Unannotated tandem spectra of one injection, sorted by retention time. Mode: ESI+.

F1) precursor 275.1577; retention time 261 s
	99.1185:85
	115.0566:25
	121.0708:71
	129.0566:72
	133.0704:100
	145.1004:43
	147.0807:47
	173.1375:91
	174.0981:80
	176.1157:71
	213.1706:16
	225.1161:79
	229.1598:92
	235.8719:89

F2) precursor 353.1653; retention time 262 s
	138.0968:38
	145.1040:64
	159.1261:62
	171.1023:51
	199.1569:37
	203.1470:49
	205.1208:95
	217.0785:78
	242.1915:47
	243.2032:48
	247.1586:40
	253.1990:42
	254.1919:66
	259.2060:47
	261.1768:54
	262.1898:47
	269.1860:49
	271.1659:53
	271.2068:90
	287.2039:65
	289.2132:51
	290.1845:46
	305.2095:46
	307.1892:100
	317.2175:81
	320.9854:42
	333.2230:43
	351.2146:53

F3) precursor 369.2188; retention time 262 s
	170.0772:29
	193.1236:36
	210.8840:28
	225.0744:24
	227.1776:27
	229.0464:29
	229.1265:34
	242.0758:25
	243.0688:30
	244.1006:24
	259.1389:63
	260.1169:93
	271.2115:42
	272.2050:26
	278.2146:33
	285.1957:24
	287.1979:33
	303.1988:33
	305.0685:100
	306.0728:51
	306.2189:44
	307.0620:33
	307.1759:32
	309.1552:35
	323.0761:30
	334.1879:30
	353.2072:30
	367.1573:27

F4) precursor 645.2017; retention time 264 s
	205.1377:41
	232.1342:66
	237.0776:51
	257.2276:41
	260.2157:55
	263.1622:50
	281.1008:49
	284.0293:59
	289.1643:47
	291.9636:53
	295.1334:77
	317.0305:51
	325.1244:41
	325.1643:44
	360.1560:44
	361.2049:100
	371.2359:54
	455.1369:36
	463.2578:37
	514.0743:41
	538.0854:39
	551.3718:61
	554.2984:39
	606.2635:44
	608.2143:35
	611.2808:45
	626.2267:50
	630.5187:41

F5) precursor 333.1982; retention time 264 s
	125.0945:19
	149.0976:45
	165.0924:20
	169.0991:17
	197.0928:41
	199.1460:21
	217.1204:25
	225.1641:18
	230.1587:20
	233.1189:26
	241.1988:18
	251.1792:21
	257.1869:45
	259.1788:21
	259.2177:17
	269.1162:17
	269.1947:43
	271.2078:21
	275.1927:22
	279.1729:19
	285.1865:17
	287.1988:45
	299.0635:19
	303.1942:100
	304.2072:21
	315.1933:62
	316.2114:17
	331.1913:54

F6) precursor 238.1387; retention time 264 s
	95.0839:10
	109.0652:12
	163.0556:12
	178.1219:100
	179.1238:7
	181.1206:8
	193.2104:7
	203.1241:12
	220.1186:12
	225.0080:3

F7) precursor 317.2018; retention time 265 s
	107.0724:47
	131.0785:24
	149.0603:35
	161.1345:37
	170.0797:17
	193.1204:23
	199.1471:33
	199.1674:31
	213.1662:62
	219.1363:18
	243.2122:22
	253.1958:24
	255.2155:19
	256.9001:20
	257.1851:29
	261.1638:43
	269.1833:33
	272.2141:31
	273.1825:23
	279.1763:43
	282.0506:15
	289.2179:21
	294.0205:24
	301.2167:100
	312.9262:20
	315.2036:47
	315.2703:29
	317.2040:72

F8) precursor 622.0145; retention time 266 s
	131.0657:30
	133.0915:49
	193.0522:74
	223.1573:31
	227.9276:41
	228.1223:28
	237.0761:96
	246.9182:31
	268.9516:29
	295.6891:29
	311.9526:30
	327.1942:36
	333.9440:62
	339.2012:33
	355.1912:28
	373.9595:29
	374.2086:29
	377.1588:41
	385.0920:38
	393.9667:100
	415.2138:29
	435.9834:61
	478.0087:29
	558.2095:31
	579.2098:33
	603.1332:31
	613.3687:29
	619.3444:34

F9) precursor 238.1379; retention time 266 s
	160.0113:12
	177.0466:39
	178.0980:25
	178.1282:100
	178.1921:10
	191.1426:14
	221.1554:46

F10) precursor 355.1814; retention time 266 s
	85.0673:100
	123.1161:53
	133.0847:88
	138.1427:57
	151.0686:59
	163.1410:68
	165.0915:54
	175.1527:39
	289.2180:88
	290.1758:72
	290.2157:34
	291.1985:48
	309.1977:65
	315.1798:56
	317.1992:38
	319.2350:73
	336.2257:61
	336.4133:19

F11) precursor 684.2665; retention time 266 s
	89.0599:19
	133.0856:22
	215.1047:20
	236.8552:22
	295.1263:20
	313.0907:19
	315.6940:27
	333.1391:26
	348.0741:18
	355.1843:19
	356.2095:24
	385.0901:27
	386.0934:21
	399.1752:19
	410.3440:20
	509.1553:22
	565.3076:28
	616.1876:23
	623.2520:23
	626.2914:24
	648.3489:28
	653.4637:18
	664.4473:18
	665.3799:28
	667.2568:28
	671.3262:20
	681.4346:100
	682.4344:55

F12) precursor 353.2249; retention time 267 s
	89.0587:5
	135.1115:10
	136.1219:7
	139.1136:10
	159.1170:9
	173.1327:5
	179.1071:7
	188.1547:5
	191.1412:7
	191.1841:6
	207.1707:5
	228.1442:5
	242.1998:7
	243.2089:25
	271.2063:32
	272.2105:11
	273.2144:6
	289.1816:9
	289.2184:100
	290.2172:22
	299.2003:8
	305.2155:5
	308.2391:8
	319.1889:7
	335.2235:93
	336.2288:26
	351.2087:7
	353.2288:19

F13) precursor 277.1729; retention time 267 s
	105.0730:22
	107.9650:16
	110.1082:20
	140.0606:23
	161.0627:21
	161.1334:22
	171.1129:20
	173.1283:21
	189.1592:15
	201.0234:17
	206.1393:17
	208.8394:4
	212.9309:17
	213.1609:32
	231.1752:100
	232.1774:26
	232.1964:26
	251.0545:14
	261.1741:22

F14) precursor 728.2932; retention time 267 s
	103.0351:15
	131.0665:13
	172.1188:12
	253.1459:13
	263.9605:15
	269.1075:15
	275.0652:13
	310.1456:10
	365.1879:13
	373.1859:17
	375.1656:11
	375.2163:100
	376.2306:23
	383.1488:11
	385.0857:26
	386.0873:11
	391.2021:10
	399.1983:11
	475.2342:11
	582.4061:15
	592.7777:11
	640.3579:11
	677.2213:14
	681.5541:16
	711.2811:11
	725.2299:11
	725.4662:67
	726.4704:75

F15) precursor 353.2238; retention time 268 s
	103.0746:7
	133.0972:5
	140.1169:6
	145.1020:5
	169.1021:6
	187.1472:5
	200.1577:6
	203.1046:14
	217.1583:8
	219.1389:6
	241.1954:9
	243.2109:32
	244.2216:6
	247.1327:8
	271.2064:15
	287.1984:23
	288.2027:10
	289.2179:100
	306.2067:6
	315.1953:7
	317.2082:15
	331.3017:5
	333.2059:24
	335.2232:77
	336.2248:13
	337.2412:9
	351.1884:8
	353.2282:10

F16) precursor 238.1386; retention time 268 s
	136.1079:10
	138.1005:15
	178.1220:100
	179.1277:23
	219.1365:6
	219.9390:12

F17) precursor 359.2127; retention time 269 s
	185.0768:20
	185.1280:26
	189.1252:22
	193.1041:30
	239.1147:35
	254.2156:36
	262.0931:21
	267.0998:24
	276.1593:17
	289.2213:16
	301.2231:24
	303.1554:8
	322.2094:22
	323.1342:19
	324.2049:30
	334.1488:17
	339.1811:32
	341.1346:33
	341.2079:84
	342.2314:21
	348.7420:8
	357.2022:63
	357.2822:62
	359.2173:100

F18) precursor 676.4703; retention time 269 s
	89.0610:57
	133.0745:22
	189.0427:32
	189.1088:24
	193.0520:37
	194.1157:26
	199.0913:26
	228.1225:35
	232.8428:29
	237.0739:48
	281.0993:24
	305.1744:29
	317.2135:30
	325.1230:22
	340.2569:25
	350.6698:38
	359.2275:36
	373.1896:27
	375.2228:31
	389.1665:22
	437.1348:33
	527.1930:29
	561.2241:25
	564.1038:23
	569.3204:24
	659.4686:31
	674.4533:23
	676.4795:100

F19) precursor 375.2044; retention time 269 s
	109.0733:17
	191.1047:18
	191.1298:13
	209.1415:14
	219.1570:15
	268.2280:16
	271.2084:17
	274.9218:12
	293.1952:16
	322.7262:7
	327.1583:11
	331.1777:13
	373.1927:8
	375.2074:100

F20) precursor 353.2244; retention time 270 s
	91.0539:4
	121.1007:7
	173.1349:8
	181.1236:4
	187.1472:10
	203.1821:12
	233.1556:4
	243.2097:53
	243.2427:5
	247.1702:5
	249.1910:5
	253.1974:4
	259.2086:5
	261.2221:12
	262.2267:9
	271.2052:12
	272.2075:6
	289.2164:100
	290.2234:17
	299.1998:4
	305.2091:4
	307.2262:50
	308.2266:10
	317.2107:9
	318.2149:4
	333.2147:6
	335.2213:82
	336.2253:15

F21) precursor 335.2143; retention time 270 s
	81.0760:14
	97.0682:14
	109.0938:26
	147.1176:21
	159.1170:12
	181.1193:22
	187.1446:23
	191.1496:12
	197.1313:13
	201.1641:17
	203.1802:16
	205.1257:15
	209.1115:13
	227.1780:16
	243.2133:42
	247.1676:12
	253.1939:18
	261.2213:36
	271.2061:95
	280.0750:12
	289.2172:100
	290.2157:17
	307.2280:52
	315.1992:12
	317.2127:34
	318.2108:18
	319.1894:21
	319.2198:18

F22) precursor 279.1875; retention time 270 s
	103.0746:100
	134.9846:18
	237.2310:18
	257.1801:24
	261.2044:69

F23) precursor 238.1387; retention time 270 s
	123.1198:11
	136.1135:17
	158.9942:15
	160.1034:17
	163.1172:12
	178.1225:34
	179.0663:14
	219.1782:14
	227.0991:12
	238.1406:100

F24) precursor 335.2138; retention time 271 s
	95.0863:20
	109.1155:14
	121.1010:10
	123.1206:12
	127.1127:13
	133.0999:17
	159.1160:15
	171.1200:10
	173.1307:10
	187.1451:18
	188.1496:11
	197.1345:23
	243.2091:69
	249.1259:9
	251.1796:11
	253.1998:14
	261.2206:78
	271.2044:82
	287.2034:20
	289.2177:100
	290.2154:41
	299.1255:12
	299.2065:19
	307.2271:57
	308.2253:12
	317.2112:60
	318.2176:9
	333.1983:12

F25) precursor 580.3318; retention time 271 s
	109.0639:5
	110.0339:7
	130.0877:4
	133.0859:9
	149.0259:5
	175.0952:4
	193.0455:15
	226.1019:5
	228.1191:100
	229.1236:16
	232.1317:5
	237.0803:6
	239.0630:5
	254.2087:4
	337.2236:6
	339.2108:7
	350.1937:4
	351.1520:5
	375.2124:32
	376.2215:18
	389.1552:6
	389.2624:4
	398.2417:5
	404.3106:4
	429.3005:4
	501.0626:4
	556.7737:4
	577.3147:7

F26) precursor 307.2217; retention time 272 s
	95.0836:71
	113.0624:73
	132.8810:39
	153.1254:69
	170.1089:52
	186.8222:52
	203.1748:52
	215.1124:14
	243.2106:41
	244.2211:72
	261.2193:100
	285.1041:50
	287.1344:57
	287.1674:73
	287.2022:39
	289.2150:98
	290.2098:56
	305.1509:25
	305.1846:81
	305.2060:71

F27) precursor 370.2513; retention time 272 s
	129.0574:21
	137.1312:14
	163.0728:18
	175.0985:15
	179.1026:22
	180.1271:24
	211.1425:21
	245.1898:15
	261.2155:15
	269.1895:20
	279.1509:15
	287.2021:40
	289.1218:19
	289.2204:43
	305.2111:16
	307.2316:21
	309.0337:16
	315.1969:30
	333.2038:19
	333.2299:16
	335.2257:100
	336.2295:24
	347.2740:15
	351.2104:28
	351.2379:17
	352.2212:20
	353.2287:24
	368.2587:20

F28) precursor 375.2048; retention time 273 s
	89.0458:8
	124.8426:12
	132.1113:53
	199.1270:35
	253.1936:45
	254.1683:23
	256.2781:39
	257.1893:36
	295.1714:30
	333.1525:29
	350.1983:42
	355.1528:24
	355.1828:30
	356.4311:13
	370.1577:12
	373.2165:100

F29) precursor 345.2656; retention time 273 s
	101.0707:7
	158.9657:5
	219.1113:5
	226.2148:100
	227.2187:25
	257.1868:5
	264.1208:7
	271.1362:4
	274.2448:7
	283.1702:4
	303.1775:11
	326.1596:8
	329.1545:5
	343.1784:6

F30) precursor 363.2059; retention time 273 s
	154.9407:27
	194.1305:31
	228.1209:35
	229.1453:36
	240.1943:55
	245.0996:38
	250.0846:13
	299.1434:33
	301.1706:25
	302.2507:22
	309.1037:35
	317.3134:8
	318.2580:28
	318.6775:8
	332.0875:18
	335.0690:35
	345.1714:24
	346.1158:38
	347.1602:30
	361.1612:25
	361.1967:100

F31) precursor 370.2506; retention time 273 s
	137.1349:18
	147.0776:16
	154.0748:20
	165.0883:14
	167.1022:16
	206.1258:13
	207.1368:13
	213.1258:13
	220.1485:13
	233.1217:17
	239.1033:13
	245.1942:13
	261.1894:19
	269.1862:15
	273.0702:12
	289.2136:100
	289.2691:18
	305.2183:15
	306.2186:37
	318.2159:19
	327.1007:17
	331.1825:18
	332.9210:16
	334.2080:12
	335.2275:29
	336.2233:37
	351.2442:13
	353.2331:49

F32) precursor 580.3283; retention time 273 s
	117.0855:11
	147.1041:9
	175.1083:14
	177.1122:11
	193.0467:24
	199.1306:22
	221.1314:12
	224.9195:9
	228.1198:100
	237.0743:20
	240.1917:16
	254.2081:16
	255.1273:16
	281.1041:19
	296.2054:9
	351.1946:10
	373.2032:10
	375.1588:10
	375.2193:36
	377.8366:12
	395.7059:8
	437.1662:8
	503.2776:10
	523.0322:8
	536.3847:9
	561.2397:11
	573.8228:8
	578.3612:10

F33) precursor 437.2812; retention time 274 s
	83.0546:14
	83.0754:13
	89.0632:12
	101.0578:42
	135.1213:13
	159.1196:9
	161.1500:17
	187.1132:13
	187.1508:9
	196.1417:10
	201.0848:12
	208.1401:9
	209.1446:10
	223.1188:15
	237.2624:12
	245.1904:11
	260.1682:11
	265.1671:10
	273.2175:18
	286.1743:9
	299.2012:9
	355.2679:18
	373.2726:100
	374.2797:20
	391.1901:10
	397.2066:10
	419.2816:44
	420.2856:22

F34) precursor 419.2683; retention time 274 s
	102.0683:27
	119.0836:23
	147.1022:24
	147.1175:21
	179.1439:19
	183.9939:21
	191.1276:22
	210.1420:15
	212.1559:28
	217.1197:18
	221.1085:23
	231.1725:19
	241.1913:18
	247.1318:21
	270.2424:23
	273.1488:15
	319.9298:19
	337.1972:18
	355.2630:100
	358.2194:30
	361.2103:23
	373.2697:27
	377.1636:15
	384.2605:20
	401.2710:58
	403.1416:17
	409.1811:16
	417.2597:22

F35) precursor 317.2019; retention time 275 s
	135.1201:31
	149.0967:31
	161.1347:35
	185.1313:33
	187.1081:41
	187.1465:37
	201.0543:37
	201.1648:34
	205.1188:27
	213.1110:41
	227.1842:43
	229.1556:30
	230.0173:24
	233.1192:80
	241.0639:32
	243.1069:36
	245.1111:30
	253.1964:100
	259.2115:29
	270.9128:24
	271.2035:56
	272.2102:56
	273.2184:31
	274.2899:40
	276.1456:29
	299.1535:39
	299.1835:64
	300.2741:38

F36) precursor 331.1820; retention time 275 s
	189.0903:27
	197.1393:45
	203.1055:72
	204.1060:32
	207.1066:49
	215.0708:13
	215.1108:30
	215.1395:56
	228.9219:40
	229.1476:19
	230.1738:39
	233.2231:52
	241.1243:37
	257.1468:51
	259.1400:65
	269.1884:100
	275.0847:43
	289.1380:50
	295.2118:36
	297.1970:30
	298.0706:24
	299.1657:44
	303.1917:41
	311.2194:30
	311.2612:33
	312.2132:35
	315.1954:39
	318.0484:29

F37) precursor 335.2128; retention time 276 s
	91.0518:15
	119.0890:19
	131.0901:17
	135.1148:22
	149.1034:16
	164.0795:17
	171.0867:19
	175.1552:34
	187.1509:15
	189.1280:21
	215.1389:16
	243.1736:17
	243.2239:17
	245.1207:19
	253.1933:19
	254.1743:16
	261.2269:36
	271.2014:100
	272.2244:23
	287.2056:40
	288.2022:15
	289.2133:47
	300.2076:14
	307.2297:27
	317.2162:34
	318.2178:35
	319.1962:16
	333.2197:35

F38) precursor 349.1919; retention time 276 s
	137.0952:47
	147.1121:59
	159.1135:47
	175.1480:62
	177.0903:74
	187.1455:54
	195.1118:43
	205.1391:51
	215.1399:82
	217.1250:40
	224.1519:43
	229.1197:60
	233.1884:46
	243.1412:59
	243.2054:46
	270.1248:45
	286.1870:66
	286.2235:61
	287.2019:51
	291.0698:49
	297.1859:50
	301.1728:54
	303.1926:70
	308.1907:54
	315.1928:45
	331.1911:100
	332.2094:46
	333.1999:72

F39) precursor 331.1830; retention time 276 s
	123.1187:28
	146.0693:52
	158.0702:35
	164.0829:58
	173.0992:31
	173.1263:56
	173.1460:35
	175.1496:48
	188.1146:28
	201.1280:24
	217.1533:43
	242.1616:26
	243.1389:56
	251.1750:48
	253.1597:30
	259.2037:25
	267.0227:33
	269.1903:100
	280.0551:24
	285.1836:33
	287.1991:78
	289.1765:25
	291.1440:46
	295.2014:42
	313.1808:43
	315.1908:49
	329.2129:28
	329.2770:91

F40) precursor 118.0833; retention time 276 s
	98.5131:15
	118.0870:100

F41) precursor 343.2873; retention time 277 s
	240.2319:100
	241.2355:16

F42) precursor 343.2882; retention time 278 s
	240.2317:100
	240.2693:3
	241.2366:13

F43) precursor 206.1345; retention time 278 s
	76.0778:64
	102.0527:100
	170.1245:66
	188.1287:46

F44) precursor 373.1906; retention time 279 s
	133.0811:32
	177.1571:73
	222.0244:100
	241.2146:84
	254.2093:68
	290.2147:87
	291.2105:51
	307.1436:67
	310.9890:42
	354.2474:28
	355.1597:65
	371.1833:50

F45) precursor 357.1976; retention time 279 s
	151.1129:37
	151.1498:36
	187.0728:43
	191.1012:18
	226.2190:52
	237.0989:37
	240.1813:32
	253.1653:26
	270.2442:28
	293.0879:45
	299.1949:42
	313.0260:37
	335.9616:12
	337.2857:6
	339.0096:29
	340.2120:22
	345.6821:47
	354.1992:10
	355.1884:100
	355.2781:28

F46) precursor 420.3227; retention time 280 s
	179.1256:38
	188.1246:42
	206.1432:49
	230.0686:43
	234.1319:100
	235.1566:40
	239.0881:47
	252.1397:45
	266.1715:50
	268.2262:30
	269.2242:47
	270.2375:37
	275.0738:45
	308.7615:37
	357.1371:49
	357.2356:48
	375.1375:32
	400.0828:53
	401.3030:51

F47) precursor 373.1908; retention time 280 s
	147.0672:78
	164.0772:46
	173.0915:59
	187.1488:44
	198.1336:27
	244.7270:16
	287.1945:46
	290.2236:50
	291.1967:38
	309.2030:61
	311.1966:62
	313.0766:47
	332.1938:100
	337.2007:49
	339.1955:52
	340.2377:43
	371.1453:39
	371.2336:36

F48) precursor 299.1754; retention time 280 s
	123.1163:37
	142.1217:49
	147.1205:40
	157.1053:46
	197.1209:56
	216.8195:26
	227.1814:56
	254.1725:36
	255.2105:100
	257.2487:82
	265.1576:38
	279.1786:42
	283.1778:40
	297.0700:19
	297.2451:48
	297.2729:54

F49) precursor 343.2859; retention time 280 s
	140.0693:19
	170.1151:19
	223.1495:27
	228.1035:18
	233.0638:23
	240.2337:100
	241.2388:15
	249.8624:19
	283.1609:25
	298.2392:6
	301.1856:13
	319.1856:21
	323.2373:35
	341.1837:20

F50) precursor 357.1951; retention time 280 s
	90.0695:26
	164.0054:13
	171.1715:26
	200.1459:18
	214.1429:22
	226.1026:21
	228.0885:7
	234.0674:31
	245.2163:18
	264.1031:25
	270.8604:21
	271.2002:20
	274.2385:23
	277.2143:27
	281.0214:8
	296.2232:23
	297.2140:41
	298.2082:19
	306.1463:24
	309.2189:34
	341.2118:17
	353.1380:20
	355.1855:25
	355.2126:18
	355.2474:21
	355.2718:24
	357.1963:100

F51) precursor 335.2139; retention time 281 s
	121.1094:6
	145.1021:13
	149.0932:11
	159.0767:6
	170.1258:6
	173.0939:21
	173.1293:7
	175.1116:14
	187.1556:7
	189.1302:9
	203.1832:13
	207.1369:11
	215.1448:8
	219.1019:28
	220.1035:9
	243.1370:6
	243.2087:13
	253.1983:6
	255.2114:9
	271.2061:60
	272.2134:19
	273.2237:55
	289.2155:100
	290.2218:21
	291.2220:10
	317.2090:31
	318.2075:10
	319.1879:6

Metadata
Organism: Homo sapiens
Instrument: maXis
Preparation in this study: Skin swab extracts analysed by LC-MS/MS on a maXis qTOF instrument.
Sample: material: skin swab extract
Data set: skin swabs
